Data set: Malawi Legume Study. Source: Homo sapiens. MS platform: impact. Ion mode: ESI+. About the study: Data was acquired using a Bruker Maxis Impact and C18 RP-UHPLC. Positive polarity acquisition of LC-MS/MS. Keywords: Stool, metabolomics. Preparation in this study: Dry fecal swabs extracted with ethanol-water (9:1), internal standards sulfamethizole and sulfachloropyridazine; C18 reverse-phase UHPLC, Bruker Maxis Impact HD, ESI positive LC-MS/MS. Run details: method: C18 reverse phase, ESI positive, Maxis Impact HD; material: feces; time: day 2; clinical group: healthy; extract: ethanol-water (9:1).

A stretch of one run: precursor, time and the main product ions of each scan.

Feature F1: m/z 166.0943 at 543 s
**tall [above 30% of base peak]** 166.097, 124.085
**medium [5-30%]** 125.087, 148.086, 126.071
**short [below 5%]** 83.061, 107.059, 84.046, 108.061, 85.048

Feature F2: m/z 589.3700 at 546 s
**tall [above 30% of base peak]** 587.548
**medium [5-30%]** 184.874, 587.416
**short [below 5%]** 385.183, 525.264, 420.799, 273.919, 542.807, 587.726

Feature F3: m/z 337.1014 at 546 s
**tall [above 30% of base peak]** 337.105
**medium [5-30%]** 169.034
**short [below 5%]** 203.051, 184.892, 309.159, 152.004, 252.872, 256.260, 135.000, 195.010, 335.228, 335.191, 224.106, 291.200

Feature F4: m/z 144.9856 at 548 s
**tall [above 30% of base peak]** 121.966
**medium [5-30%]** 131.961

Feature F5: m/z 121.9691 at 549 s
**tall [above 30% of base peak]** 121.966
**medium [5-30%]** 98.951, 83.059, 111.061

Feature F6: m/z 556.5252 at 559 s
**tall [above 30% of base peak]** 311.295
**medium [5-30%]** 553.351, 312.293, 247.242, 157.123, 233.029, 265.246, 554.361, 553.249, 352.903, 553.872, 80.947, 213.178, 253.270, 149.136, 269.311, 284.296, 391.042, 97.061, 307.019, 313.305, 545.371, 195.207, 419.985, 553.646, 125.096, 538.534, 98.105, 218.918, 223.254, 333.290, 141.129, 168.042, 480.284, 549.782, 252.871

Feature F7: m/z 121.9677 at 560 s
**tall [above 30% of base peak]** 121.966
**medium [5-30%]** 84.091, 95.059

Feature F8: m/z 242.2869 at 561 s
**tall [above 30% of base peak]** 242.284
**medium [5-30%]** 90.979, 173.972, 107.965, 147.002, 229.899, 133.970
**short [below 5%]** 224.113, 85.104

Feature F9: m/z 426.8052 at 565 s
**tall [above 30% of base peak]** 90.977
**medium [5-30%]** 184.893, 258.887, 425.167, 425.285, 310.842, 425.223, 408.393, 138.124, 425.255, 91.984, 146.996, 242.280, 295.045, 101.073, 153.062, 364.191, 188.903, 312.830, 82.942, 170.992, 252.883, 256.867, 284.837, 130.996, 104.009, 184.131, 190.877, 344.224, 367.209, 379.832, 268.800, 343.229, 358.056, 402.746
**short [below 5%]** 191.019

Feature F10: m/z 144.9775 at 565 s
**tall [above 30% of base peak]** 121.967
**medium [5-30%]** 144.981, 131.961, 123.963

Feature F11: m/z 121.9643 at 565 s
**tall [above 30% of base peak]** 121.965
**medium [5-30%]** 109.041

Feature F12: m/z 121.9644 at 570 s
**tall [above 30% of base peak]** 121.965
**medium [5-30%]** 101.055, 82.065, 80.950

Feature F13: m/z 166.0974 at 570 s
**tall [above 30% of base peak]** 166.097, 124.085
**medium [5-30%]** 125.077, 149.072
**short [below 5%]** 124.054, 148.083, 107.025, 108.055, 119.981

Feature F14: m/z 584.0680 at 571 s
**tall [above 30% of base peak]** 584.060, 582.354, 80.948, 195.971
**medium [5-30%]** 184.887, 190.904, 535.390, 329.161, 226.962, 193.118, 263.960, 559.897, 204.979, 358.252, 99.083, 581.342, 239.801, 317.879, 466.824, 158.954, 243.925, 353.943, 432.764, 531.384, 407.304, 449.125, 283.138, 296.328, 338.959, 368.902, 495.032, 538.035, 241.109, 295.908, 470.842, 535.720

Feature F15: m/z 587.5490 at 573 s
**tall [above 30% of base peak]** 587.546
**medium [5-30%]** 584.735, 216.923, 352.900, 352.801, 584.388, 143.107
**short [below 5%]** 236.894, 584.052, 197.070, 213.984, 454.510, 474.321, 317.203, 322.987, 125.131, 226.096, 247.202, 311.287, 348.953, 206.134, 265.253, 350.992, 190.866, 232.064, 107.963, 242.018, 341.160, 367.009, 371.938, 148.935, 293.141, 297.066, 567.781, 117.092, 161.056

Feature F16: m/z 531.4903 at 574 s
**tall [above 30% of base peak]** 531.485, 226.952, 90.975
**medium [5-30%]** 158.962, 191.021, 316.955, 487.810, 277.134, 294.942, 396.060, 226.917, 284.232, 291.188
**short [below 5%]** 104.005, 414.781, 267.163, 471.002, 487.261, 101.073, 421.801, 337.101, 191.901, 233.027, 366.982, 294.061, 344.937, 97.062, 406.944, 528.352, 134.039, 147.008, 328.910, 203.031, 334.830, 381.181, 184.892

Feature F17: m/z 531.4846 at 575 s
**tall [above 30% of base peak]** 531.486, 226.951
**medium [5-30%]** 158.963, 90.976
**short [below 5%]** 529.376, 363.893, 362.929, 529.250, 140.068, 216.925, 247.139, 258.991, 403.987, 467.235

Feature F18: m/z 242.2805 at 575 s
**tall [above 30% of base peak]** 107.967, 175.037, 90.976, 106.950, 202.098, 197.998, 184.848, 199.062, 182.884, 161.084
**medium [5-30%]** 233.896

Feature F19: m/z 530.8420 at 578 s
**tall [above 30% of base peak]** 226.950, 158.962
**medium [5-30%]** 226.922, 90.977, 326.940, 357.877, 480.951, 348.973, 107.966, 227.953, 195.967, 297.015, 184.884, 168.037, 181.986, 391.964, 99.083, 465.239, 225.017, 242.850
**short [below 5%]** 226.890, 464.938, 190.015, 190.898, 192.900, 405.913, 468.309, 263.962, 222.979, 462.927, 133.081, 152.003, 176.963, 297.072, 324.900

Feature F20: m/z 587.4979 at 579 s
**tall [above 30% of base peak]** 587.501
**medium [5-30%]** 352.900, 284.912, 585.524, 226.945, 158.963, 216.922, 248.851, 420.884, 331.256, 135.077, 418.789, 218.916, 223.143, 235.162, 193.052, 572.521
**short [below 5%]** 247.862, 583.897, 255.940, 583.055, 297.895, 543.619, 186.994, 227.002, 258.007, 213.006, 250.852, 418.990, 520.719, 585.353, 198.978, 256.229, 337.118, 343.074, 457.856

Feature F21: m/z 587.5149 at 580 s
**tall [above 30% of base peak]** 226.955, 352.801, 216.922, 158.969, 317.208, 316.193, 88.049, 252.889, 402.951, 82.945, 233.029, 584.484, 585.310, 214.956, 337.116, 195.970, 368.951, 420.132, 207.026, 569.407, 218.917, 495.893, 496.957, 521.344, 585.480, 116.959, 434.940, 520.258, 584.595, 235.957, 352.899, 463.353
**medium [5-30%]** 254.898, 261.252, 263.961, 445.418

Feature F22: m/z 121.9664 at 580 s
**tall [above 30% of base peak]** 121.965
**medium [5-30%]** 103.948, 95.039

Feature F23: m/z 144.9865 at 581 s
**tall [above 30% of base peak]** 121.966
**medium [5-30%]** 131.961

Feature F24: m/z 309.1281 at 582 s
**tall [above 30% of base peak]** 307.160, 307.122, 263.953, 271.165, 95.088, 191.015, 123.080, 268.095, 240.970, 125.074, 173.077, 207.953, 181.949, 241.034, 307.195
**medium [5-30%]** 275.129, 263.005

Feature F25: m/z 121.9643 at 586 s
**tall [above 30% of base peak]** 121.964, 122.098
**medium [5-30%]** 122.055

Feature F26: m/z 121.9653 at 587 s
**tall [above 30% of base peak]** 121.966
**medium [5-30%]** 95.062

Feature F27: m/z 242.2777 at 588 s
**tall [above 30% of base peak]** 85.103, 107.966, 99.113, 211.884, 106.951, 161.970, 184.842, 158.960, 183.091, 201.105, 172.980

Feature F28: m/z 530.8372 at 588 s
**tall [above 30% of base peak]** 226.951
**medium [5-30%]** 158.967, 195.969, 529.323, 211.948, 318.888, 362.918, 399.010, 233.026, 394.921, 184.887, 507.854, 126.973, 216.928, 263.973
**short [below 5%]** 137.099, 132.996, 325.941, 487.949, 172.992, 270.976, 348.936, 277.915, 323.198, 504.026, 90.976

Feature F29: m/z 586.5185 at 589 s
**tall [above 30% of base peak]** 226.949, 158.965, 586.524, 90.979, 583.365, 307.315, 363.920, 584.391, 191.025, 177.017, 164.994, 258.961, 548.882, 450.952, 227.953
**medium [5-30%]** 159.966, 171.010, 419.177, 172.976, 216.905, 413.218, 135.006, 362.933, 248.975, 368.906, 380.953, 81.030, 91.053, 383.032, 518.450, 176.152, 263.235, 459.946, 471.061, 553.317, 209.077

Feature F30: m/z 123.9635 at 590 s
**tall [above 30% of base peak]** 123.965, 83.061
**medium [5-30%]** 108.066

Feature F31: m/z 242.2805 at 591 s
**tall [above 30% of base peak]** 107.966, 90.979, 175.061, 197.986, 145.080, 104.011, 188.119, 206.116, 99.110, 138.067, 200.121
**medium [5-30%]** 202.095, 226.106, 113.129, 173.021

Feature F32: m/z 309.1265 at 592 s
**tall [above 30% of base peak]** 309.129
**medium [5-30%]** 90.977, 307.227, 175.957, 101.073, 254.109, 266.159, 80.948, 174.939, 184.870, 113.056, 146.105, 158.961, 307.080
**short [below 5%]** 268.983, 293.046, 184.892, 269.036, 138.905, 182.995, 226.954, 262.997

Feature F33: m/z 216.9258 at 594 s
**tall [above 30% of base peak]** 80.948, 90.975
**medium [5-30%]** 82.945, 188.098, 157.027, 176.084, 199.104

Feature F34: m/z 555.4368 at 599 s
**tall [above 30% of base peak]** 555.434, 552.632, 273.179, 327.228, 553.347
**medium [5-30%]** 226.951, 553.846, 90.980, 328.231, 294.942, 325.314, 551.638, 352.892, 151.002, 228.145, 225.871, 362.923, 289.086, 534.521, 269.006, 354.905, 553.401, 117.058, 216.909, 121.061, 553.638, 299.353, 301.210, 413.191, 487.989, 217.079, 226.923, 552.558, 203.119, 465.199, 171.027

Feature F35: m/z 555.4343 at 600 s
**tall [above 30% of base peak]** 555.434, 273.179
**medium [5-30%]** 327.226, 552.633, 226.951, 553.354, 551.644, 553.839, 381.141, 216.925, 530.348, 553.637, 213.037, 318.993, 241.105, 507.774
**short [below 5%]** 553.037, 218.914, 328.241, 421.012, 514.970, 191.009, 486.987, 515.015, 217.159, 157.090, 299.354, 530.867, 238.952, 303.140, 419.010, 552.521, 553.124, 280.980, 391.021, 551.555

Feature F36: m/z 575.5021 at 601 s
**tall [above 30% of base peak]** 575.498
**medium [5-30%]** 347.296, 469.321, 573.357, 200.955, 268.937, 201.957, 263.957, 573.488, 184.889, 441.207, 237.004, 326.380, 505.204, 132.988, 201.047, 258.993, 319.162, 403.903, 211.046, 425.176, 485.323
**short [below 5%]** 134.999, 268.959, 369.011, 386.946, 440.933, 349.231, 371.150, 213.982, 338.965, 383.143, 432.128, 461.868, 573.263, 83.085

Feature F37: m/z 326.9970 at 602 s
**tall [above 30% of base peak]** 90.977, 158.963
**medium [5-30%]** 190.963, 162.051, 218.925, 195.964, 212.866, 223.957, 123.042, 144.090, 148.010, 162.997, 197.149, 230.894, 261.896
**short [below 5%]** 135.002, 173.994, 237.226, 268.269, 325.166, 147.026, 228.237, 171.090, 192.010, 279.901

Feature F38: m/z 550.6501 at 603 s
**tall [above 30% of base peak]** 298.347
**medium [5-30%]** 296.324, 273.184, 299.346, 402.143, 226.952, 216.923, 297.333, 333.879, 459.947, 327.273, 350.977, 548.542, 260.042, 326.912, 548.644, 221.117, 280.308, 327.197, 367.166, 168.034, 175.957, 383.187, 402.976, 276.974, 481.267, 218.919, 276.944, 90.977, 158.965, 279.980, 385.270, 414.003, 301.082, 345.233

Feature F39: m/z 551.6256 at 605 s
**tall [above 30% of base peak]** 551.630
**medium [5-30%]** 298.348, 296.328, 264.264
**short [below 5%]** 299.345, 226.956, 380.988, 486.240, 475.426, 509.046, 222.974, 170.058, 286.984, 528.375, 455.751, 170.029, 281.066, 298.306, 380.906, 275.108, 278.283, 255.296, 286.247, 401.126, 511.030, 208.904, 240.282, 248.981, 548.614, 151.113, 165.076, 247.088, 412.988, 422.961, 450.999, 535.529

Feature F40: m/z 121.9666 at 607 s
**tall [above 30% of base peak]** 121.965
**medium [5-30%]** 107.057
